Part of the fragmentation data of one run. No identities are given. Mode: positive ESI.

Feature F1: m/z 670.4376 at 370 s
strong (>30%): 670.438
medium (5-30%): 641.434
weak (<5%): 641.937 612.412 117.023 612.915 668.440 667.066 642.438 634.427 667.401 633.918 646.705 634.925

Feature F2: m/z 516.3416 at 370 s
strong (>30%): 516.341
weak (<5%): 487.320 495.317 495.818 487.821 157.096 496.318

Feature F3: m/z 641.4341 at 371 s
strong (>30%): 641.434
medium (5-30%): 612.413 612.913
weak (<5%): 604.397 613.415 611.403 604.898 611.900 117.059 131.041

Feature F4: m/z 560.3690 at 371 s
strong (>30%): 560.369
medium (5-30%): 516.340 516.843
weak (<5%): 557.350 517.345 557.693 487.318 556.835 539.345 558.029 301.197 517.843 539.848 557.840

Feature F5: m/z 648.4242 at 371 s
strong (>30%): 648.423 612.412 612.914
medium (5-30%): 613.416 646.425 611.405 613.918
weak (<5%): 611.908 645.413

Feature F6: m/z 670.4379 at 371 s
strong (>30%): 670.438
medium (5-30%): 641.434 641.936
weak (<5%): 642.437 633.415 668.438 633.918 634.423 612.414 612.917 642.942 117.023 667.069 667.398

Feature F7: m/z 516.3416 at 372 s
strong (>30%): 516.341
weak (<5%): 495.318 495.820

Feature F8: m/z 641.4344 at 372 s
strong (>30%): 641.434
weak (<5%): 612.413 612.914 611.404 117.059

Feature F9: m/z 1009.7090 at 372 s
strong (>30%): 1009.708

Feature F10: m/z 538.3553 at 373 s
strong (>30%): 538.355
weak (<5%): 517.333 517.833 527.329 527.832 157.097

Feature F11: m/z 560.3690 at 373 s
strong (>30%): 560.369 516.342 516.843
medium (5-30%): 517.343 557.355 517.845 557.694
weak (<5%): 558.025 539.346

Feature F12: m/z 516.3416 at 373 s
strong (>30%): 516.341
weak (<5%): 495.318 495.819

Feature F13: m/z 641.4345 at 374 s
strong (>30%): 641.434
weak (<5%): 640.412 640.917

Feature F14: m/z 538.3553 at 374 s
strong (>30%): 538.355
weak (<5%): 517.332 527.333 516.339 517.834 527.830 157.095

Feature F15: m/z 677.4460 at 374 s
strong (>30%): 677.445 641.434 641.936
medium (5-30%): 642.437 642.939

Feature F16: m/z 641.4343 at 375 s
strong (>30%): 641.434
weak (<5%): 640.422 640.926

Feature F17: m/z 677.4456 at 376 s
strong (>30%): 641.434 677.445 641.936
medium (5-30%): 642.438 642.939
weak (<5%): 675.448

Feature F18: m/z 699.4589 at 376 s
strong (>30%): 699.459
weak (<5%): 663.449 641.434 663.949 697.460 670.456 655.431 117.023 641.935 696.419 670.958 697.958 516.337 655.937

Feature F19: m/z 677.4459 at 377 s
strong (>30%): 641.434 677.445 641.936
medium (5-30%): 642.437 642.938 675.447
weak (<5%): 640.425 674.429

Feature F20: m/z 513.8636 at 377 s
strong (>30%): 495.318 495.818
medium (5-30%): 496.319 157.096 429.277 371.231 389.241
weak (<5%): 99.046 115.042 256.247

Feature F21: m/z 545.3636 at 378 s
strong (>30%): 545.363
weak (<5%): 516.342 516.844 524.338 524.841

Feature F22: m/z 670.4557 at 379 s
strong (>30%): 670.456
medium (5-30%): 641.434 641.936
weak (<5%): 640.424 642.439 633.419 633.922 117.059 640.924

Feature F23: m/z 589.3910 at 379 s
strong (>30%): 589.391
medium (5-30%): 545.363 545.865
weak (<5%): 586.366 546.367 516.342 585.860 586.038 516.844 586.706 561.375 546.867 568.370 587.044

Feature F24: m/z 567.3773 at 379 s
strong (>30%): 567.377
weak (<5%): 546.352 157.097 546.853 556.353 547.355

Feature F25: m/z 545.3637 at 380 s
strong (>30%): 545.363
weak (<5%): 524.339 524.840

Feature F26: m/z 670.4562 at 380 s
strong (>30%): 670.456
weak (<5%): 641.435 641.936 640.427 117.060

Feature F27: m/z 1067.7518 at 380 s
strong (>30%): 1067.752

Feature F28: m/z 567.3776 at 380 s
strong (>30%): 567.377
weak (<5%): 546.359 556.355

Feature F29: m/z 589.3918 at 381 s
strong (>30%): 589.391 545.363 545.865
medium (5-30%): 546.365 586.371 546.866
weak (<5%): 586.039 586.709 587.044

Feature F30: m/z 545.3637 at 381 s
strong (>30%): 545.364
weak (<5%): 524.340 524.842

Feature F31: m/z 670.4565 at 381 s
strong (>30%): 670.456
weak (<5%): 640.425 641.433

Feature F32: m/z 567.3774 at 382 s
strong (>30%): 567.377
weak (<5%): 556.357 556.858 546.356 546.852 545.364 157.096 547.357

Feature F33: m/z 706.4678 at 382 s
strong (>30%): 706.467 670.456 670.958
medium (5-30%): 671.458 671.960
weak (<5%): 704.467

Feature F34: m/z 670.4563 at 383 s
strong (>30%): 670.457
weak (<5%): 669.445 669.949

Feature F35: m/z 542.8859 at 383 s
strong (>30%): 524.340 524.841
medium (5-30%): 157.096 525.344 539.868 429.275 371.230 99.046
weak (<5%): 353.221 215.142 411.265

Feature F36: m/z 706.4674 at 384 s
strong (>30%): 670.456 706.467 670.957 671.459
medium (5-30%): 671.960
weak (<5%): 704.469

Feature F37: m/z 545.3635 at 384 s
strong (>30%): 545.363
weak (<5%): 524.340 524.841

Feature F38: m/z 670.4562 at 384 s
strong (>30%): 670.456
weak (<5%): 669.447 669.950

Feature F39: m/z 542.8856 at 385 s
strong (>30%): 524.339 524.841
medium (5-30%): 157.096 525.344 99.046
weak (<5%): 371.232 429.274 215.142 487.319

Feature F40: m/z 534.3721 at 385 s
strong (>30%): 157.096 371.229
medium (5-30%): 99.046 429.274 115.043 411.260 117.060 487.321 215.142 353.219 295.172 158.099 527.356 430.279

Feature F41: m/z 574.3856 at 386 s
strong (>30%): 574.385
medium (5-30%): 545.363
weak (<5%): 545.865 553.361 571.697 571.367 157.095 553.863 546.365

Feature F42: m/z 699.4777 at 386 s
strong (>30%): 699.478
medium (5-30%): 670.456 670.958
weak (<5%): 671.459 669.447 662.440 669.950 662.940 671.962 117.059 663.448 545.360

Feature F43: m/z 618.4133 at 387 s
strong (>30%): 618.413
medium (5-30%): 574.385 574.886 545.363 575.389
weak (<5%): 545.866 540.001 615.387 614.884 546.367 477.985 558.013 615.580 575.889

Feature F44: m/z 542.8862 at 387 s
strong (>30%): 524.340 524.840
medium (5-30%): 157.096 525.341 523.331 99.046 540.537 525.841 429.275

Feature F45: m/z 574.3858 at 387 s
strong (>30%): 574.385
weak (<5%): 545.364 553.363 553.862 545.867 157.096

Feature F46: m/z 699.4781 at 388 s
strong (>30%): 699.478
weak (<5%): 670.455 670.958 669.448 669.950 671.458 117.059

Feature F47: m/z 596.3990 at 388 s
strong (>30%): 596.399
weak (<5%): 585.376 575.378 157.096 575.873 585.883

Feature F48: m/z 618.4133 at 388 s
strong (>30%): 618.413 574.386 574.886
medium (5-30%): 575.388 540.006
weak (<5%): 575.889 545.366 477.984 615.391 615.737 615.578

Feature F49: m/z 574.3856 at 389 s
strong (>30%): 574.385
weak (<5%): 553.361 553.864

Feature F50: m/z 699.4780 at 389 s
strong (>30%): 699.478
weak (<5%): 670.455 669.447 670.957

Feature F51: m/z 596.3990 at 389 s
strong (>30%): 596.399
weak (<5%): 585.377 585.878 575.377 575.876 576.379

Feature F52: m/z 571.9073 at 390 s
strong (>30%): 553.361 553.863 157.096
medium (5-30%): 568.888 554.365 569.388 568.385 215.143 99.046 371.229 429.277 115.043 554.866

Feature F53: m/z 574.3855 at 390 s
strong (>30%): 574.385
weak (<5%): 553.361 553.864

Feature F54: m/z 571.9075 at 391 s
strong (>30%): 553.363 553.865
medium (5-30%): 157.096 554.365 568.886 429.275 568.382 215.145 99.046 569.385 371.231
weak (<5%): 554.868 115.044

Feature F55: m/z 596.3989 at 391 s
strong (>30%): 596.399
weak (<5%): 585.377 585.878 574.384 157.096 586.374 575.377 574.887 295.136 576.368 575.882 310.299 99.045

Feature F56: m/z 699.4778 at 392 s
strong (>30%): 699.478
weak (<5%): 669.448

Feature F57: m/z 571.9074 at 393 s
strong (>30%): 553.362 553.864
medium (5-30%): 157.096 554.363 99.046 554.866 429.274 568.886 115.043 371.231
weak (<5%): 353.217 215.144

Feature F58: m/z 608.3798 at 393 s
strong (>30%): 574.385 574.887
medium (5-30%): 575.388 604.912 575.889 605.406
weak (<5%): 605.726

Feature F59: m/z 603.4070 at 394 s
strong (>30%): 603.407
medium (5-30%): 574.385 574.887
weak (<5%): 575.390 600.723 601.057 582.382 601.393 582.887

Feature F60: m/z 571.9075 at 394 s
strong (>30%): 553.361 553.863 157.095
medium (5-30%): 554.363 99.046 371.229 429.276 158.100
weak (<5%): 353.216 554.865

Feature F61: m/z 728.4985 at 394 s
strong (>30%): 728.499
medium (5-30%): 699.477 699.979
weak (<5%): 700.481 574.384 574.885 698.467 691.462 698.970 700.982 691.963 175.108 685.440 117.059

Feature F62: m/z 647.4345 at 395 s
strong (>30%): 647.434
medium (5-30%): 603.407 603.909 574.385 604.410
weak (<5%): 574.886 645.089 644.752 645.420 644.403 575.388 604.909 643.901 645.757

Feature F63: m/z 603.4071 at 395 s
strong (>30%): 603.407
weak (<5%): 574.385 582.384 574.887 582.885 600.724 601.060 157.096

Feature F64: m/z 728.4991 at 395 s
strong (>30%): 728.499
medium (5-30%): 699.477
weak (<5%): 699.979 698.470 700.481 698.972 117.060 574.382

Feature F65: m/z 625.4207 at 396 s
strong (>30%): 625.420
medium (5-30%): 622.029 623.031
weak (<5%): 540.003 614.398 477.982 157.095

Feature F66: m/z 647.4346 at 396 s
strong (>30%): 647.434 603.407
medium (5-30%): 603.908 604.409
weak (<5%): 644.754 604.912 645.086 574.386 645.423 644.408 619.414

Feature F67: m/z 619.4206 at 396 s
strong (>30%): 619.420
medium (5-30%): 540.004
weak (<5%): 616.070 477.983 574.885 558.014 575.389 157.096 616.405 614.401 455.977 617.394 475.988 615.737

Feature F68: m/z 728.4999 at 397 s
strong (>30%): 728.499
weak (<5%): 699.478 699.981 698.470 698.972

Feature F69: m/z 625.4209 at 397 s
strong (>30%): 625.420
medium (5-30%): 622.029
weak (<5%): 623.030 540.003 614.398 604.398 614.900 558.013 477.985

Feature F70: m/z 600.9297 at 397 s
strong (>30%): 582.384 582.884 597.909 157.096
medium (5-30%): 597.405 583.388 598.408 215.143 371.231 99.046 429.275 598.907 583.888

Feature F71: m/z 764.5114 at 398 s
strong (>30%): 728.499 764.511 729.001 729.502
medium (5-30%): 730.003 762.512

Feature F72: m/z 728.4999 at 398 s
strong (>30%): 728.500
weak (<5%): 698.469 699.477

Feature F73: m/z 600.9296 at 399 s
strong (>30%): 582.385 582.886 157.096 597.907
medium (5-30%): 598.409 583.389 597.407 99.046 215.144 429.275 371.232 115.044 598.909

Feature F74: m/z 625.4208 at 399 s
strong (>30%): 625.420 622.029
medium (5-30%): 623.032
weak (<5%): 614.398 540.003 614.903 477.985 558.013

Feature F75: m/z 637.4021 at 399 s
strong (>30%): 603.407 603.909 604.409
medium (5-30%): 604.912
weak (<5%): 633.932

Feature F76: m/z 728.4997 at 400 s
strong (>30%): 728.500
weak (<5%): 698.468

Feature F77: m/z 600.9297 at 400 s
strong (>30%): 582.384 582.886 157.096
medium (5-30%): 583.387 597.908 99.046 215.143 429.274 371.231 597.408 598.405 115.043 583.888 295.174

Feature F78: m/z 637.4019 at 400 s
strong (>30%): 603.407 603.909 604.411
medium (5-30%): 633.934 604.912
weak (<5%): 634.433 634.749

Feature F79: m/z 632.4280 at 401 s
strong (>30%): 632.429
medium (5-30%): 603.408 603.909
weak (<5%): 604.410 604.911 629.742 611.405 629.409

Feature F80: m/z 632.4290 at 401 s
strong (>30%): 632.429
medium (5-30%): 603.407 603.909
weak (<5%): 604.410 629.741 611.406 629.406

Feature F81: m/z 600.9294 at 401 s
strong (>30%): 582.384 582.886 157.096
medium (5-30%): 583.386 99.046 371.228 429.277 215.143 115.043 598.407 597.909

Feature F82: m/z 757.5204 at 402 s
strong (>30%): 757.520
medium (5-30%): 728.498 729.000 729.501
weak (<5%): 727.491 727.993 720.482 730.002 720.984 603.405

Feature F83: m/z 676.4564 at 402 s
strong (>30%): 676.456
medium (5-30%): 632.428 632.930 603.407 673.773 673.437 603.909 674.107 633.431
weak (<5%): 604.410 674.442 633.933 648.440 672.921

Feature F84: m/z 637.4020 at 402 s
strong (>30%): 603.407 633.933 603.908 604.410
medium (5-30%): 634.434 633.431 604.912 634.748 635.085 635.421
weak (<5%): 634.936 632.930

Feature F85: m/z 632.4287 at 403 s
strong (>30%): 632.429
weak (<5%): 603.408 603.909 611.406 629.740 157.096

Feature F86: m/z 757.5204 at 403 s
strong (>30%): 757.520
medium (5-30%): 728.499 729.000
weak (<5%): 729.503 727.491 727.993 117.059

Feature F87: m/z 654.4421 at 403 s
strong (>30%): 654.442
weak (<5%): 643.418 157.096 244.109 643.923 629.744 634.749 633.419

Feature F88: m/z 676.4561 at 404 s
strong (>30%): 676.455 632.429 632.930
medium (5-30%): 633.431 673.772 673.438 674.107 603.407 633.932
weak (<5%): 674.441 603.908 648.441 659.101 643.419

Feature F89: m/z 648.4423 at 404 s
strong (>30%): 648.442
weak (<5%): 603.908 645.088 604.410 644.754 603.405 643.419 157.095 645.420 625.076 604.910 624.744 244.111 629.401

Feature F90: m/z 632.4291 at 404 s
strong (>30%): 632.429
weak (<5%): 611.405 611.907 629.743 629.407

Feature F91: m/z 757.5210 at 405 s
strong (>30%): 757.521
weak (<5%): 728.498 729.001 727.494 727.991 729.503

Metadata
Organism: Paenibacillus
Mass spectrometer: impact HD
Study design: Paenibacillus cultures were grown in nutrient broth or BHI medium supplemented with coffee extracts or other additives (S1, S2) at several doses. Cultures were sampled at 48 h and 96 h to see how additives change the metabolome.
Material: bacterial culture extract
Treatment: no additive
Time: 48 h
Medium: BHI
Title: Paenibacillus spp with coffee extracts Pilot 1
